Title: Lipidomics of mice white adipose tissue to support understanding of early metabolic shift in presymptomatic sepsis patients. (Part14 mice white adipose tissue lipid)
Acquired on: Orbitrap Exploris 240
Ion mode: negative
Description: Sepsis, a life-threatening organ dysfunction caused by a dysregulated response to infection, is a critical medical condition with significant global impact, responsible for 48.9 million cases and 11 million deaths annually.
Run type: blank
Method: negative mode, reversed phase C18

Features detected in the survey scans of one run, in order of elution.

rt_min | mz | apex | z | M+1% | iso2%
0.11 | 384.875 | 2.3e4 | - | - | -
0.12 | 681.757 | 2.7e4 | - | - | -
0.12 | 319.889 | 2.3e4 | - | - | -
0.13 | 307.936 | 2.5e4 | - | - | -
0.15 | 206.977 | 4.8e4 | - | - | -
0.15 | 435.875 | 2.5e4 | - | - | -
0.15 | 690.778 | 2.3e4 | - | - | -
0.16 | 503.140 | 2.3e4 | - | - | -
0.17 | 712.774 | 2.6e4 | - | - | -
0.18 | 371.840 | 2.5e4 | - | - | -
0.20 | 408.861 | 2.5e4 | - | - | -
0.21 | 748.745 | 2.3e4 | - | - | -
0.27 | 578.086 | 2.8e4 | - | - | -
0.27 | 634.761 | 2.6e4 | - | - | -
0.28 | 306.919 | 2.4e4 | - | - | -
0.30 | 456.801 | 2.5e4 | - | - | -
0.32 | 1026.254 | 2.4e4 | - | - | -
0.34 | 440.829 | 2.8e4 | - | - | -
0.37 | 514.164 | 2.6e4 | - | - | -
0.37 | 359.973 | 2.6e4 | - | - | -
0.39 | 258.952 | 2.7e4 | - | - | -
0.39 | 694.787 | 2.5e4 | - | - | -
0.41 | 652.105 | 2.4e4 | - | - | -
0.42 | 603.810 | 2.7e4 | - | - | -
0.45 | 430.860 | 3.6e4 | - | - | -
0.45 | 216.781 | 2.6e4 | - | - | -
0.46 | 362.934 | 2.7e4 | - | - | -
0.46 | 628.807 | 2.5e4 | - | - | -
0.46 | 410.812 | 2.4e4 | - | - | -
0.46 | 457.879 | 2.3e4 | - | - | -
0.46 | 589.832 | 2.3e4 | - | - | -
0.47 | 501.859 | 2.7e4 | - | - | -
0.49 | 458.862 | 2.5e4 | - | - | -
0.50 | 359.871 | 3.0e4 | - | - | -
0.50 | 272.959 | 2.6e4 | - | - | -
0.50 | 660.764 | 2.4e4 | - | - | -
0.54 | 222.842 | 5.3e4 | - | - | -
0.54 | 276.779 | 4.8e4 | - | - | -
0.54 | 283.856 | 4.0e4 | - | - | -
0.54 | 262.857 | 2.7e4 | - | - | -
